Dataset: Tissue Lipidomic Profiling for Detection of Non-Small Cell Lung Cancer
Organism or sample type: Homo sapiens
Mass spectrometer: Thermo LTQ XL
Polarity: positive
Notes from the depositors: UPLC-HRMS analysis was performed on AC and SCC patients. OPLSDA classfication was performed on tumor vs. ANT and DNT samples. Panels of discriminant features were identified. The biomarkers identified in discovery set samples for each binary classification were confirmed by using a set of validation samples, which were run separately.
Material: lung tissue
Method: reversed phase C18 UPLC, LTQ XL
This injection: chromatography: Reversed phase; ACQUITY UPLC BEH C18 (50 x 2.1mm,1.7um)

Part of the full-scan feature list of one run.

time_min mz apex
6.12 1153.750 1.0e4
6.12 746.518 1.0e4
6.12 1206.346 1.0e4
6.12 386.382 8.4e3
6.12 201.648 8.4e3
6.12 195.246 6.1e3
6.12 807.658 6.1e3
6.12 201.773 5.9e3
6.12 807.514 5.4e3
6.12 1181.835 5.2e3
6.12 755.563 5.1e3
6.12 731.586 4.9e3
6.12 189.143 4.8e3
6.12 181.103 4.5e3
6.12 807.712 4.3e3
6.12 828.556 4.3e3
6.12 757.467 4.3e3
6.16 265.011 3.8e4
6.16 134.988 3.8e4
6.16 806.556 2.1e4
6.16 406.333 2.0e4
6.16 756.602 2.0e4
6.16 223.151 1.9e4
6.16 267.986 1.5e4
6.16 806.480 8.0e3
6.16 337.278 7.2e3
6.16 307.059 7.1e3
6.16 148.062 7.1e3
6.16 480.755 6.4e3
6.16 191.088 5.7e3
6.16 283.022 5.6e3
6.20 756.499 6.8e3
6.20 780.531 6.0e3
6.20 384.939 5.3e3
6.20 122.082 4.3e3
6.25 756.521 9.7e3
6.25 814.578 5.1e3
6.25 757.622 4.2e3
6.30 141.115 1.5e4
6.30 130.160 1.3e4
6.30 205.088 9.4e3
6.30 756.641 5.8e3
6.34 171.151 5.1e4
6.34 174.162 4.0e4
6.34 116.144 2.6e4
6.34 151.098 7.0e3
6.34 689.603 6.4e3
6.34 168.125 6.3e3
6.34 859.554 5.6e3
6.34 125.108 5.3e3
6.39 782.540 5.7e4
6.39 782.482 2.4e4
6.39 782.667 2.4e4
6.39 804.555 1.9e4
6.39 856.587 1.8e4
6.39 195.647 1.4e4
6.39 688.495 1.3e4
6.39 782.390 1.1e4
6.39 783.657 1.0e4
6.39 197.258 7.9e3
6.39 782.279 7.8e3
6.39 782.377 7.5e3
6.39 826.546 7.3e3
6.39 804.571 7.3e3
6.39 782.258 7.3e3
6.39 782.316 7.1e3
6.39 840.577 7.1e3
6.39 782.865 6.4e3
6.39 783.705 6.3e3
6.39 782.849 6.2e3
6.39 782.822 5.9e3
6.39 195.897 5.6e3
6.39 782.905 5.4e3
6.39 783.453 5.2e3
6.39 783.851 5.1e3
6.39 199.121 4.9e3
6.39 783.442 4.2e3
6.39 727.581 4.2e3
6.39 273.508 4.1e3
6.43 783.610 4.2e4
6.43 757.519 2.2e4
6.43 624.421 1.7e4
6.43 859.539 1.4e4
6.43 540.524 1.2e4
6.43 756.620 1.2e4
6.43 195.772 1.2e4
6.43 783.640 1.1e4
6.43 339.293 7.9e3
6.43 540.564 7.6e3
6.43 782.835 7.2e3
6.43 540.575 6.6e3
6.43 782.300 6.1e3
6.43 783.713 5.9e3
6.43 781.532 5.1e3
6.47 100.289 4.0e4
6.47 782.643 3.2e4
6.47 782.511 2.8e4
6.47 782.521 2.6e4
6.47 782.681 2.1e4
6.47 782.465 2.0e4
